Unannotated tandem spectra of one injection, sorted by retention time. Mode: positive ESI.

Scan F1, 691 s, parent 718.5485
# m/z;相対強度
117.0987;37
157.1124;46
313.2182;47
342.2378;39
371.2678;48
380.2726;58
389.2763;52
409.2953;100
438.3160;80
447.3207;53
467.3378;100
467.8413;47
496.3597;92
496.8643;49
525.3893;57
583.4302;40
621.4564;45
679.5072;41

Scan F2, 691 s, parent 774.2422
# m/z;相対強度
409.2942;6
438.3195;5
453.3277;6
511.3803;7
511.8796;5
554.4121;6
651.4855;5
656.9863;7
679.5141;6
725.5404;55
725.8785;58
726.2080;42
726.5441;25
726.8898;11
727.2285;9
754.8998;6
755.5507;5
774.2445;100

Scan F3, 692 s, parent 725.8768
# m/z;相対強度
175.1435;1
233.1870;1
380.2695;1
389.2757;1
409.2934;2
409.7914;1
438.3131;2
438.8191;2
447.3225;2
467.3385;3
496.3632;3
496.8653;1
505.3660;2
525.3842;1
563.4105;1
621.4548;1
679.5059;1
725.8771;100

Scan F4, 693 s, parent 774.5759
# m/z;相対強度
115.0842;3
308.2061;3
395.2728;3
402.2897;3
424.8014;3
525.3936;3
540.3890;4
540.8913;3
569.4028;3
621.4642;4
703.7499;3
725.5405;17
725.8759;33
726.2069;25
726.5466;15
726.8824;5
727.2144;4
774.5791;100

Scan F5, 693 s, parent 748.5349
# m/z;相対強度
177.1650;6
663.8985;7
706.1910;7
715.0363;10
724.0267;7
725.1688;9
725.5385;100
725.8768;97
726.2111;96
726.5484;44
726.6171;6
726.8740;16
727.1982;11
736.7762;6
744.8807;16
745.2351;10
745.5464;13
746.2125;8

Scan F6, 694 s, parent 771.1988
# m/z;相対強度
158.9748;5
257.8456;6
372.2567;5
381.2737;5
419.2869;5
438.3136;7
453.3217;5
467.3331;5
482.3488;10
505.3724;6
554.3998;7
598.9479;9
725.5421;71
725.8773;100
726.2099;52
726.5392;22
726.8757;17
767.5554;5

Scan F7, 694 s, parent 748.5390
# m/z;相対強度
179.1231;4
316.2056;4
395.2863;5
510.0150;4
704.5158;4
714.7726;6
724.5396;4
725.2420;5
725.5384;100
725.8707;83
726.0323;8
726.2092;80
726.5435;35
726.8790;25
732.8551;5
744.8958;9
745.5424;10
746.2214;5

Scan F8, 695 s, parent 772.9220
# m/z;相対強度
157.1312;8
172.1173;8
373.2589;11
409.2898;8
429.3049;8
438.3172;9
447.3228;8
453.3181;8
540.3910;10
540.9001;8
554.4043;9
598.9411;7
621.4598;8
725.5399;100
725.8747;95
726.2072;74
726.5448;38
769.5656;7

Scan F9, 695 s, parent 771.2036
# m/z;相対強度
115.0831;7
375.2607;7
395.2763;9
424.2987;11
453.3183;11
460.3208;11
467.3296;9
489.8514;7
525.3749;10
554.9180;10
598.4386;7
679.5046;10
725.5413;93
725.8772;100
726.2106;55
726.5427;39
726.8843;14
727.2170;9

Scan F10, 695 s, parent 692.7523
# m/z;相対強度
91.0006;9
244.1741;10
354.2421;9
368.2553;20
421.9451;11
427.2881;12
445.9847;11
459.6524;10
477.3285;10
563.3911;16
573.0774;9
599.9262;10
639.4628;11
670.4860;9
688.9788;11
690.1064;11
691.1931;10
692.7504;100

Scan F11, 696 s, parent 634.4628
# m/z;相対強度
94.9706;26
151.0899;29
226.9671;89
301.2011;27
303.2159;27
325.2338;27
329.2765;35
352.2313;28
371.2332;27
460.3136;29
475.3456;27
519.3871;30
520.3662;38
525.3757;29
606.4443;27
606.9438;30
631.1889;34
634.4650;100

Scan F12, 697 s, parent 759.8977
# m/z;相対強度
87.0482;7
193.0235;4
225.8840;4
253.2241;4
313.2188;4
373.2596;4
380.2579;5
431.3060;8
445.3115;4
460.8260;4
693.0015;7
693.2451;4
721.5359;4
725.5323;10
725.8804;4
740.2054;5
740.8690;8
759.8964;100

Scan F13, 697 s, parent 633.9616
# m/z;相対強度
158.9726;23
380.2606;16
409.7896;15
410.2720;19
423.2974;15
424.2837;17
449.9718;17
461.3232;22
481.3353;16
490.3500;16
511.3653;27
576.4050;15
603.9429;17
609.2112;15
611.2738;19
631.4716;19
631.8517;20
633.9570;100

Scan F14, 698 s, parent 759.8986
# m/z;相対強度
99.0859;4
157.1278;2
175.1453;3
313.2166;3
389.2734;3
409.2907;3
429.3068;2
431.3091;3
433.3075;2
491.3432;3
496.3697;3
496.8556;2
525.8874;3
547.3977;3
740.2133;4
740.5304;4
741.2342;4
759.8956;100

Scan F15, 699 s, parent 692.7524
# m/z;相対強度
90.9794;8
117.0998;15
173.1074;8
180.1109;8
221.0183;8
380.2652;8
421.2675;9
423.1953;9
438.8099;11
490.3531;8
532.3964;9
548.3998;11
614.9233;8
623.7081;8
662.7333;8
689.2391;16
689.3314;8
692.7446;100

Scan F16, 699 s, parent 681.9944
# m/z;相対強度
147.1180;10
151.0903;11
395.2731;12
410.2861;10
411.9630;10
438.2959;11
470.0106;10
475.0190;10
475.3161;10
512.3685;10
553.8978;13
571.4133;13
633.9627;10
636.4429;10
664.4868;10
666.0076;16
678.4846;15
681.9949;100

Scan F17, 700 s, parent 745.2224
# m/z;相対強度
117.0979;5
175.1442;5
186.1366;4
351.2502;4
380.2653;5
408.2938;4
438.3159;5
467.3315;5
525.3846;5
525.8801;8
714.5049;6
725.5434;23
725.8735;29
726.2030;15
726.5408;11
726.8663;5
741.8879;4
745.2225;100

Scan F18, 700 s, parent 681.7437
# m/z;相対強度
99.0865;12
115.0829;10
170.1284;9
255.0786;10
274.7121;10
352.2532;10
353.2277;10
361.2381;13
415.2964;11
419.2818;12
451.9656;10
498.0175;10
505.3468;12
566.7266;11
590.9123;10
627.5530;10
679.4923;10
681.7465;100

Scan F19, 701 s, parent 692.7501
# m/z;相対強度
329.8859;19
387.2614;17
403.2782;18
417.2828;18
431.3026;17
432.7953;20
433.3134;19
439.8110;19
460.6584;18
514.3649;17
533.3677;17
562.0698;17
579.4045;34
645.4683;17
675.4669;17
677.4938;18
690.3318;19
692.7507;100

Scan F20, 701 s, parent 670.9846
# m/z;相対強度
90.9890;14
103.0799;12
146.9206;12
150.1113;20
158.9754;17
161.0652;13
263.2006;13
391.2600;12
432.2988;15
533.3978;13
618.5367;13
655.9631;12
656.1031;13
667.4312;17
667.4841;33
667.6003;12
668.4516;16
670.9897;100

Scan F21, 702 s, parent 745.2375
# m/z;相対強度
380.2719;4
389.2798;3
409.3014;3
438.3230;3
466.8265;2
467.3459;4
468.3408;2
496.3589;3
525.3922;3
554.4188;3
621.4738;3
725.5479;12
725.8835;11
726.2168;9
726.5606;3
737.5798;5
740.7766;3
745.2372;100

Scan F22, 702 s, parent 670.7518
# m/z;相対強度
158.9751;10
397.1523;13
417.2829;10
424.8074;12
429.9794;10
475.3210;10
519.3738;10
525.4080;10
548.8959;10
562.4108;12
592.4471;17
634.4670;14
667.4644;18
667.7690;14
667.8426;15
668.4562;16
668.7793;10
670.7490;100

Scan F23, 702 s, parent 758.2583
# m/z;相対強度
313.2228;53
389.2863;56
402.2891;52
433.3066;76
438.3219;100
460.8412;80
467.3456;52
489.3586;59
489.8630;67
496.3735;58
505.3699;71
525.9155;55
547.4036;84
583.4448;65
663.5095;67
679.5092;59
739.8023;59
755.2368;52

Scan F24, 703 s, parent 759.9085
# m/z;相対強度
115.0819;2
233.1932;2
373.2631;2
380.2704;1
380.7790;1
389.2774;2
409.2913;2
431.3156;2
431.8115;2
433.3134;2
447.3258;2
467.3416;2
496.3664;2
505.3675;2
518.3788;2
547.3998;2
547.9105;2
759.9068;100

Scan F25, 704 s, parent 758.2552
# m/z;相対強度
117.0991;76
344.7456;52
364.2578;54
373.2631;57
375.2618;49
380.2719;59
402.2912;100
431.3058;71
438.3170;88
447.3297;65
460.3355;58
467.3375;93
467.8479;57
489.3584;58
490.3507;51
518.8862;58
525.3920;75
563.4150;49

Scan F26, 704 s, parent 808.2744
# m/z;相対強度
270.1542;12
396.2750;11
475.3460;12
482.3630;16
525.3717;12
571.1202;12
598.2290;12
689.8364;12
759.3799;13
759.5095;13
759.5684;78
759.9057;100
760.2435;51
760.5786;40
760.9025;26
761.2440;11
765.8871;15
808.2783;96

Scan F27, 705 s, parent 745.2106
# m/z;相対強度
117.0951;2
157.1108;2
186.1333;2
380.2610;2
409.2857;5
438.3072;3
438.8071;4
447.3173;3
467.3255;4
467.8319;2
496.8479;2
525.3779;3
621.4386;2
725.8530;3
726.1891;2
737.5342;2
738.5355;2
745.2119;100

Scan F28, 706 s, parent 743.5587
# m/z;相対強度
157.1091;65
351.2349;59
380.2626;82
389.2697;69
409.2897;75
438.3054;95
438.8083;96
447.3135;57
467.3296;76
467.8264;61
496.3578;64
496.8550;56
525.3732;64
525.8737;91
737.5360;85
740.2645;77
740.5345;100
740.8732;57

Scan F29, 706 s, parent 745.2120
# m/z;相対強度
117.0957;2
186.1324;2
342.2341;2
380.2638;2
389.2705;2
409.2875;3
438.3060;3
438.8145;2
447.3119;2
467.3275;3
496.3487;4
505.3548;2
525.3691;2
525.8694;2
554.3904;2
679.4940;2
737.5321;2
745.2119;100

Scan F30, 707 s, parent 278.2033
# m/z;相対強度
105.0757;46
117.0769;34
118.0788;14
129.0758;34
153.0774;35
155.0916;15
178.0839;28
179.0963;14
180.0960;12
191.0920;100
192.0992;57
203.0943;21
204.0991;24
205.1099;43
218.1180;48
219.1230;22
233.1429;35
234.1450;18

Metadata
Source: Mus musculus
Instrument: maXis
Method: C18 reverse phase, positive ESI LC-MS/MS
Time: d2 before treamtent
Treatment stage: Pre-treatment
Material: feces
Treatment: drinking water only (control)
Repository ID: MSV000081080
